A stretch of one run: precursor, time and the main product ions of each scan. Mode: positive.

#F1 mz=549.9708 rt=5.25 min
s 50-100%: 136.0603
m 10-50%: 111.0459, 227.2267, 232.0809, 378.8839, 418.1476, 453.9864, 472.7359, 513.9355
w 0-10%: 86.0896, 355.9467, 451.9932, 469.0664, 473.6613

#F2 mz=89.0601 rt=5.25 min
s 50-100%: 81.9376
m 10-50%: 62.9825, 78.9964, 79.9426
w 0-10%: 72.9332, 74.0298, 81.9757

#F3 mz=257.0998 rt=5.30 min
s 50-100%: 75.0257, 146.8603, 210.9306, 216.9419
m 10-50%: 90.9000, 107.8994, 145.0161, 198.9292, 200.8898, 247.7617, 253.0295
w 0-10%: 75.0517, 75.0689, 198.9625

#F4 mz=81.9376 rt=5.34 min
s 50-100%: 81.9377
m 10-50%: 60.5904, 60.7238
w 0-10%: 60.6127, 61.1176

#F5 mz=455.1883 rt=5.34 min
s 50-100%: 455.1887
m 10-50%: 74.9300, 349.2697, 364.8405, 380.7051, 382.9074, 397.4597
w 0-10%: 74.9639, 253.2513, 300.7940, 343.7587, 381.3597, 388.7532, 420.7393

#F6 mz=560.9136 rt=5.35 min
s 50-100%: 136.0598, 366.9107, 433.7709
m 10-50%: 103.0003, 268.8657, 321.3989, 415.7602, 486.8758, 506.0573, 507.6080, 509.4679, 528.3301, 536.3928, 537.8077

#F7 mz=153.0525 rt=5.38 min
s 50-100%: 113.9405
m 10-50%: 67.9352, 68.0153, 95.0768, 124.9911
w 0-10%: 113.9868

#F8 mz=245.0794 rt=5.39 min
s 50-100%: 86.0974, 93.9742, 145.0957, 200.1271
m 10-50%: 173.0307, 203.0523
w 0-10%: 86.1226

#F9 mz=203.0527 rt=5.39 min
s 50-100%: 152.9789
m 10-50%: 84.0789, 101.9487, 109.0170, 129.1376
w 0-10%: 129.1616

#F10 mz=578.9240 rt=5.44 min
s 50-100%: 407.8508, 560.9056
m 10-50%: 84.0429, 136.0615, 231.0775, 312.8370, 345.8852, 434.2240, 458.2550, 523.6478, 561.1875
w 0-10%: 245.2297, 560.9801, 568.7201

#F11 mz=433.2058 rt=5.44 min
s 50-100%: 149.0183, 267.8405, 358.8205, 390.1758
m 10-50%: 149.0561, 251.8043, 338.9665, 401.1831, 414.0310
w 0-10%: 267.8849, 390.2153

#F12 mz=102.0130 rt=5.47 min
s 50-100%: 60.9870
m 10-50%: 61.9913, 62.9802
w 0-10%: 61.0175, 61.0396

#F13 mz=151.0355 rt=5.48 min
s 50-100%: 66.0196, 68.9828
m 10-50%: 66.0410, 67.9352, 68.0162, 70.9796, 84.0113
w 0-10%: 68.0374, 69.0183, 71.0158, 135.0735

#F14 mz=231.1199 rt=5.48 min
s 50-100%: 84.9597, 112.9020, 183.9357
m 10-50%: 87.0993, 212.8725
w 0-10%: 85.0021, 112.9496, 212.8927

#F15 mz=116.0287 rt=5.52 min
s 50-100%: 65.0133, 70.0672, 90.9046
m 10-50%: 71.0694, 72.9341
w 0-10%: 73.9157, 90.9367, 90.9599, 101.1315

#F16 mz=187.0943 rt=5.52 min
s 50-100%: 73.0299, 74.0961, 93.0123, 100.9314, 146.0946
m 10-50%: 98.0064, 100.9550, 104.9418, 108.9008, 152.9765
w 0-10%: 73.0702, 93.0616, 100.9815, 101.0011

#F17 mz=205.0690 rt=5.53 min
s 50-100%: 100.1112, 102.0904, 106.9228, 130.9224
m 10-50%: 100.1341, 120.9553, 120.9783, 131.9263, 169.9826, 186.9322
w 0-10%: 121.0021, 150.9446

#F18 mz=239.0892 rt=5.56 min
s 50-100%: 84.9579
m 10-50%: 72.9352, 88.9759, 93.9747, 109.0231, 136.1116, 156.9976, 160.1100, 170.9103, 176.8901, 197.1435, 198.9400, 216.1636, 217.1371

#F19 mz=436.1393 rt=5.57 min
s 50-100%: 84.9110, 146.8581, 280.8870
m 10-50%: 111.0428, 233.0592, 258.8294, 265.1338, 284.7418, 289.0839, 324.8372, 347.9648, 361.1046, 400.7678, 421.7339

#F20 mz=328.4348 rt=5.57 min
s 50-100%: 123.0178, 164.0544, 178.0734
m 10-50%: 137.0629, 190.1098, 204.8816, 221.8120, 222.8755, 227.9516, 240.7665, 249.8450, 278.1729
w 0-10%: 123.0493, 225.8135

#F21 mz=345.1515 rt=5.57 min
s 50-100%: 136.0601
m 10-50%: 61.0102, 69.0327, 111.0408, 178.0696, 197.1270, 209.8335, 241.0009, 257.9973, 262.0222
w 0-10%: 106.9183, 222.1164, 223.8250, 298.9140

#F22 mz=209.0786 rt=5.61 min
s 50-100%: 99.9430, 122.9681, 152.9820
m 10-50%: 62.0870, 122.8413, 149.9066, 150.9055, 164.9949
w 0-10%: 73.0044, 123.0151, 140.9171, 153.0356, 153.8279, 165.0297

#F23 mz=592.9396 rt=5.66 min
s 50-100%: 113.0348, 136.0609, 137.0634, 501.7089, 560.9145
m 10-50%: 412.7212, 446.8890, 462.8679, 495.7706, 510.1003, 539.3635, 542.9004, 546.6147, 561.2116

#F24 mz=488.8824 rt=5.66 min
s 50-100%: 235.0685, 319.9627
m 10-50%: 72.0792, 109.0990, 340.9356, 358.3019, 363.7725, 393.1142, 472.8180
w 0-10%: 121.0627, 235.2089, 345.3515, 407.2841, 408.9192

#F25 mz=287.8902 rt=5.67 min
s 50-100%: 131.0833, 172.8598
m 10-50%: 173.1568, 175.9719, 181.0728, 208.8297, 223.8784, 230.8331, 284.7356
w 0-10%: 104.0765, 119.0842, 202.8646, 203.0332, 230.8791

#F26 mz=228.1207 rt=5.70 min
s 50-100%: 84.9597
m 10-50%: 151.0390, 156.8881, 171.0620, 171.9344, 175.9198, 208.9221
w 0-10%: 82.0105, 85.0008, 171.1093, 178.0084

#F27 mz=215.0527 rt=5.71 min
s 50-100%: 101.0581, 112.9652, 115.9643
m 10-50%: 84.9573, 88.0483, 101.0841, 111.9830, 140.9173, 176.0060, 200.2148
w 0-10%: 113.0074, 113.0417

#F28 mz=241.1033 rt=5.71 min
s 50-100%: 102.0900, 200.8004
m 10-50%: 157.9024, 198.0524
w 0-10%: 200.8708

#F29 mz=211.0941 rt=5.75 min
s 50-100%: 98.9727, 105.0316, 122.9666, 138.9649, 153.9768
m 10-50%: 84.9590, 85.1143, 100.9875, 104.9477, 133.8993, 137.9636, 152.9774, 181.9862, 188.8565

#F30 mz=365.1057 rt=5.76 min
s 50-100%: 180.8772, 251.8449, 287.9559, 305.0836, 305.2592, 347.8268
m 10-50%: 203.0514, 204.0557, 251.9014, 257.0695, 290.8223, 350.7801, 365.1021
w 0-10%: 268.2666

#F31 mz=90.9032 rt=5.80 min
s 50-100%: 60.9885, 73.9362
w 0-10%: 61.0173

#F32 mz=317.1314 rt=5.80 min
s 50-100%: 97.0277, 259.8930
m 10-50%: 112.0518, 187.8607, 192.8414, 208.8344, 212.7780, 236.8351, 240.1172, 258.8529
w 0-10%: 97.0737, 159.0856, 236.9087, 238.8591

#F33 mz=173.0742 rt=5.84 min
s 50-100%: 90.9027, 92.9001, 96.9631
m 10-50%: 70.0641, 73.9435, 97.9668, 101.9406, 102.0123, 140.9549, 173.0780
w 0-10%: 90.9766, 93.9100, 97.0161, 131.9899

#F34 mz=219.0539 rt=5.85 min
s 50-100%: 81.0697, 96.9948, 112.9890, 115.0050
m 10-50%: 95.9503, 115.1420, 116.0587, 136.9296, 192.0535
w 0-10%: 115.0675, 136.9450, 172.8601

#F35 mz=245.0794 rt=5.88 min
s 50-100%: 70.0301, 86.0955, 120.9521, 128.8708, 134.9162, 148.0602, 188.9054
m 10-50%: 132.1011, 148.0825, 202.0629, 220.8632
w 0-10%: 128.9042, 134.9524, 184.9871

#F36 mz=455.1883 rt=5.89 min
s 50-100%: 97.0299, 122.0692, 334.6945, 420.7842, 449.2044
m 10-50%: 72.8934, 136.0593, 229.9902, 328.7799, 331.8570, 355.2926, 379.6911, 397.9716, 449.2459

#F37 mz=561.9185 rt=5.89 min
s 50-100%: 136.0588, 199.1713, 263.1741, 445.9377, 477.1519, 482.9594, 483.2271
m 10-50%: 98.1168, 254.1945, 417.9194, 429.3707, 484.4879, 524.6345, 538.3843

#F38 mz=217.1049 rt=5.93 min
s 50-100%: 176.9605, 217.1051
m 10-50%: 83.0484, 115.0064, 118.9184, 120.9528, 121.9653, 136.9167, 156.8868, 160.9013
w 0-10%: 143.8816, 170.0736, 173.0764, 181.0009

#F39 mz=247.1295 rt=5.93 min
s 50-100%: 86.0991
m 10-50%: 97.0287, 117.9600, 125.9636, 128.8680, 158.9109, 222.9376
w 0-10%: 74.0226, 87.0996, 125.9963, 158.9677, 182.9390, 231.0923

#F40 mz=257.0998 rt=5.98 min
s 50-100%: 133.9251, 200.9248
m 10-50%: 129.8759, 133.9581, 173.8645, 198.9321, 199.1554, 222.8667, 222.8797, 239.1150, 239.3030
w 0-10%: 133.9739, 200.9981, 239.2419

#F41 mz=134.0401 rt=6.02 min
s 50-100%: 60.9860, 118.9194
m 10-50%: 92.8987
w 0-10%: 61.0196, 70.9403, 92.9493, 94.8986, 118.9679

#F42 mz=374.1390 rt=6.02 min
s 50-100%: 116.0695, 164.0528, 229.1166
m 10-50%: 90.0532, 112.0510
w 0-10%: 116.1186, 116.8578, 135.0871, 138.0580, 155.2049, 212.1862, 229.2024, 263.9760, 296.9088

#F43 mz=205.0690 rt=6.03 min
s 50-100%: 70.0291, 98.9529, 109.9895, 144.9147, 146.9126
m 10-50%: 70.0493, 70.9585, 162.9046
w 0-10%: 144.9402, 146.9736, 155.0056

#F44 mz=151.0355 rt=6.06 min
s 50-100%: 66.0192, 68.9821
m 10-50%: 67.0182, 104.9563
w 0-10%: 66.0509, 67.0484, 72.0406, 83.0376, 108.8737, 110.0334, 111.0613

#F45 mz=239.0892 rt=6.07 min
s 50-100%: 120.9741, 128.9642, 177.0650, 222.0754
m 10-50%: 88.9771, 108.9597, 128.9857, 182.9743, 232.2271
w 0-10%: 119.0186, 129.0056, 129.0211, 177.1230, 186.0628

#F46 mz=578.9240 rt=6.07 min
s 50-100%: 119.0344, 164.0548, 445.3191, 487.6517, 511.6782, 525.7818
m 10-50%: 136.0607, 408.8542, 427.8291, 444.8023, 483.9214, 496.1717, 544.6120, 562.9189

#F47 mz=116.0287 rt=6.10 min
s 50-100%: 60.9857, 72.9364, 72.9858
m 10-50%: 74.9302, 92.0243
w 0-10%: 71.9270, 73.0092

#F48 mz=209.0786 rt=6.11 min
s 50-100%: 84.9587, 120.9508
m 10-50%: 167.0797, 168.9104, 192.8655
w 0-10%: 85.0117, 120.9947, 128.0312, 168.9351

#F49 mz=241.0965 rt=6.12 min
s 50-100%: 84.9598, 138.9817, 171.1093, 172.8657, 173.8624
m 10-50%: 121.0931, 153.0066, 173.2049
w 0-10%: 84.9867, 84.9988, 139.0315, 172.9114, 172.9409, 173.9288

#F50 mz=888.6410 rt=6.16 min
s 50-100%: 136.0605, 788.3723, 832.6682
m 10-50%: 62.0241, 377.3348, 472.8356, 742.5538, 826.5311, 827.5742, 828.6703, 835.3268, 845.4327, 852.5261, 872.5250

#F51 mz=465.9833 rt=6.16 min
s 50-100%: 357.2673, 369.7969, 370.7366
m 10-50%: 297.7606, 312.8308, 338.8815, 345.1400, 374.7793, 390.7716, 395.8915, 409.7247, 412.2508, 425.2629, 450.2268

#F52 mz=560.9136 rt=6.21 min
s 50-100%: 84.9589, 97.0285, 334.8141, 502.6539
m 10-50%: 136.0598, 348.7917, 383.1211, 463.9023, 476.8829, 477.6503, 496.4896, 502.7032, 529.1625, 550.9678

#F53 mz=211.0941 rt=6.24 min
s 50-100%: 70.9592, 84.0439, 113.9636, 123.9682, 152.8909
m 10-50%: 70.9936, 93.1227, 208.0409
w 0-10%: 84.0744, 141.9602, 204.1998

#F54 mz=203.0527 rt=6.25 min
s 50-100%: 62.0577, 82.0117
m 10-50%: 112.1100, 112.9947, 117.8875, 146.9755, 171.9979
w 0-10%: 93.0187, 180.1500

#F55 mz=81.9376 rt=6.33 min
s 50-100%: 81.9370
w 0-10%: 62.4900, 72.2648, 78.8666

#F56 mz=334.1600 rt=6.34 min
s 50-100%: 136.0632, 152.0543, 252.8192, 316.8195
m 10-50%: 78.1141, 86.1005, 123.1176, 163.9348, 178.0682, 274.8540
w 0-10%: 136.0943, 136.1106, 152.0872, 252.9032

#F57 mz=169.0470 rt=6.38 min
s 50-100%: 83.9506, 86.9550, 88.9067, 99.9430, 120.9544, 122.9675, 127.9534
m 10-50%: 89.9376, 90.9028, 95.8668, 96.9360, 126.0314
w 0-10%: 120.9883, 127.9867

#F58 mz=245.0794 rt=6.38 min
s 50-100%: 86.0960, 163.8891, 184.9261
m 10-50%: 92.9661, 188.9026, 207.1335
w 0-10%: 148.1089, 188.9354

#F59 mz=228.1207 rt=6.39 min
s 50-100%: 167.8990
m 10-50%: 84.9604, 126.9843, 130.9077, 146.1255, 167.0382
w 0-10%: 167.9538, 198.9266

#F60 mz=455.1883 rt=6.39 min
s 50-100%: 152.0540, 399.7417, 455.1889
m 10-50%: 291.2669, 303.8414, 341.8585, 385.6531, 403.7584
w 0-10%: 152.0871, 297.8807, 403.8081, 439.1421

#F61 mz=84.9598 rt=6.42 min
s 50-100%: 68.0244, 82.9797
m 10-50%: 77.4758
w 0-10%: 68.0622

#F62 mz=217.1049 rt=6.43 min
s 50-100%: 111.0422, 128.8720, 190.8255, 217.1033
m 10-50%: 72.9350, 78.9518, 78.9985, 118.8979, 131.8862, 137.0824, 137.9611, 172.8616
w 0-10%: 82.1146, 97.9381

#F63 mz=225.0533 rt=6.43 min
s 50-100%: 111.0871, 141.0209, 149.9273
m 10-50%: 73.9277, 140.8905, 167.8709, 168.2137

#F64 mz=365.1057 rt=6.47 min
s 50-100%: 285.9603, 287.8165, 292.7978
m 10-50%: 136.0627, 203.0489, 232.8663, 241.2233, 244.0754, 275.1034, 287.8499, 298.8181, 311.8368, 365.1091
w 0-10%: 298.8362

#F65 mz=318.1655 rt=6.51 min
s 50-100%: 86.0956
m 10-50%: 114.0530, 143.9726, 152.9017, 173.9293, 261.8089, 278.9296, 292.0337, 301.9214
w 0-10%: 114.0735, 136.0623, 181.1086, 191.1584, 318.1696

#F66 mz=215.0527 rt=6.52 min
s 50-100%: 84.9581, 111.0420, 155.0678, 198.9288
m 10-50%: 85.0276, 106.8598, 142.9192, 189.0794
w 0-10%: 84.9956, 111.0798, 198.9718, 199.8532

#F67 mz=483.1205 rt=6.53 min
s 50-100%: 131.9295, 136.0621, 288.9683, 301.8892, 339.0497, 390.7211
m 10-50%: 175.0276, 291.0453, 321.0730, 329.8000, 354.0813, 409.7035, 414.8104, 467.9982

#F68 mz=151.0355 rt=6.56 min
s 50-100%: 68.9818
m 10-50%: 66.0190, 68.9345, 69.9814
w 0-10%: 69.0257, 83.9404, 110.0087

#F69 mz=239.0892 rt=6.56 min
s 50-100%: 84.9359, 160.9108, 200.9810, 214.8848
m 10-50%: 103.0752, 115.9579, 128.9993, 132.1549, 141.0703, 172.9891, 198.9301, 214.9204, 217.8766, 225.9591

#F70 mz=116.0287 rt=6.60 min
s 50-100%: 72.9381, 73.9889
m 10-50%: 60.9860, 70.0640, 75.0263, 86.0168, 88.9811, 92.0493
w 0-10%: 72.9884, 74.0294, 74.9302, 92.0217, 92.0719, 92.0916

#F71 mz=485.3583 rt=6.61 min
s 50-100%: 184.1676, 186.1742, 384.8357, 421.7266, 485.3539
m 10-50%: 84.0806, 238.8768, 245.1436, 367.7926, 382.7836, 385.2664, 417.2715
w 0-10%: 265.8418, 384.8872

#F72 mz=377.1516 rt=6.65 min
s 50-100%: 84.9585, 129.0519, 277.3001
m 10-50%: 80.9479, 148.0602, 210.8326, 231.8493, 345.0500, 345.1660, 347.1414, 349.1372, 360.1406, 361.7136, 377.1518

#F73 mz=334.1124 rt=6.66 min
s 50-100%: 97.9688, 131.9291, 254.7980
m 10-50%: 64.9033, 84.9612, 252.8183, 295.1905, 299.0181, 319.0198, 324.2792
w 0-10%: 98.0097, 136.0642, 254.8652, 256.8672

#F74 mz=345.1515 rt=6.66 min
s 50-100%: 160.9017, 251.8212, 259.8062
m 10-50%: 104.1262, 202.8881, 245.8699, 259.8546, 264.8472, 265.1474, 342.9727
w 0-10%: 163.0735, 192.9731, 224.8182, 312.9397

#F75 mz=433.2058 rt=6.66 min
s 50-100%: 136.0616, 173.0806, 198.9667, 343.8077, 356.1819
m 10-50%: 72.0965, 204.7714, 298.7769, 399.1315
w 0-10%: 136.1024, 291.2589, 399.4165

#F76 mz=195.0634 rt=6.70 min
s 50-100%: 105.9558, 115.9370, 136.9302
m 10-50%: 85.9428, 120.9516, 121.0280, 138.1270, 138.9651
w 0-10%: 106.0019, 115.9747, 134.1021, 136.9805, 144.1572, 151.9545

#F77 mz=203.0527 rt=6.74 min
s 50-100%: 84.9610, 85.0834, 116.9624, 125.0041, 130.8902, 146.1152
m 10-50%: 84.9700, 159.0770, 165.1817
w 0-10%: 117.0069, 125.0370

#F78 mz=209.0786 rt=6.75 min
s 50-100%: 127.9573, 137.8854, 138.8858, 148.9903
m 10-50%: 81.0869, 84.9588, 152.9810
w 0-10%: 85.0084, 137.9276, 149.0353

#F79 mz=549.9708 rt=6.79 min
s 50-100%: 136.0597, 261.1020, 531.9569
m 10-50%: 220.9349, 302.8885, 326.1931, 378.8987, 433.9815
w 0-10%: 261.1494, 261.1894, 293.3066, 491.7070, 535.0107, 542.8609

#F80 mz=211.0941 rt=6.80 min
s 50-100%: 101.9388, 125.0178, 194.1354
m 10-50%: 96.9586, 101.9689, 105.0310, 124.9641, 125.0521, 135.9086, 152.1323, 152.9851, 154.9719, 194.1637, 194.2281

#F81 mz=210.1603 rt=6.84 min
s 50-100%: 193.1315, 194.1339
m 10-50%: 80.9472, 80.9982, 82.0526, 84.9577, 134.9747, 138.9139, 141.0214, 152.9772
w 0-10%: 121.8948, 165.1378, 190.7906, 210.1594

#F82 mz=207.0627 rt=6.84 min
s 50-100%: 84.9587, 103.0399, 138.9634, 144.9179, 146.9164, 160.0432, 193.1300
m 10-50%: 125.0261, 149.9046, 194.1563, 199.8356, 201.7751
w 0-10%: 85.0011, 146.9512

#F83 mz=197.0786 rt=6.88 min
s 50-100%: 72.9349, 152.0588
m 10-50%: 96.9600, 138.9599, 152.8972, 166.9574, 166.9706
w 0-10%: 72.9798, 96.9743, 139.0117, 152.1300, 183.1416

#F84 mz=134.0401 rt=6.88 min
s 50-100%: 64.9261, 71.0684, 86.0175, 92.9013, 119.0349
m 10-50%: 67.9329, 68.9335, 75.0028, 84.9605, 92.9272, 104.0058, 108.0398, 110.9735, 121.0878

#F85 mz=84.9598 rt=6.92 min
s 50-100%: 67.4525
m 10-50%: 67.4709, 74.1822

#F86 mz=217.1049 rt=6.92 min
s 50-100%: 72.9369, 113.9062, 134.9196, 178.9086, 198.9260, 200.9188, 217.1063
m 10-50%: 74.9313
w 0-10%: 72.9740, 113.9544, 134.9724, 178.9447, 198.9653, 200.9702

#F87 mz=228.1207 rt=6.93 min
s 50-100%: 182.9373
m 10-50%: 70.0662, 112.0736, 113.0581, 113.9628, 152.9021, 156.8910, 198.9296
w 0-10%: 70.0937, 113.0874, 113.1055, 152.9349, 183.0027

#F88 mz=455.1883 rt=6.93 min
s 50-100%: 361.7618, 393.3179, 421.1638
m 10-50%: 309.1575, 344.8755, 367.0928, 378.7217, 392.7430, 445.8015, 455.1815
w 0-10%: 227.8879, 380.9318, 392.7807, 421.2553

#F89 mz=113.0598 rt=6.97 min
s 50-100%: 67.9343, 72.9366, 86.0162
m 10-50%: 69.0687, 70.0639
w 0-10%: 67.9771, 71.9537

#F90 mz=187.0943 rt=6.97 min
s 50-100%: 60.9378, 187.0947
m 10-50%: 156.9807
w 0-10%: 60.9645, 60.9716, 88.9799

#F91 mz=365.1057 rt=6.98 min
s 50-100%: 164.9223, 186.0445, 336.8061
m 10-50%: 84.9571, 164.9010, 247.7703, 331.7395, 335.1739
w 0-10%: 113.1499, 170.1323, 331.7658, 336.8776

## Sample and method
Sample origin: Homo sapiens
Acquired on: 6540 Q-TOF LC/MS
Material: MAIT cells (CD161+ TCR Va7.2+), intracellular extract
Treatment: anti-CD3/CD28 antibodies
Time: 16 h
Dataset: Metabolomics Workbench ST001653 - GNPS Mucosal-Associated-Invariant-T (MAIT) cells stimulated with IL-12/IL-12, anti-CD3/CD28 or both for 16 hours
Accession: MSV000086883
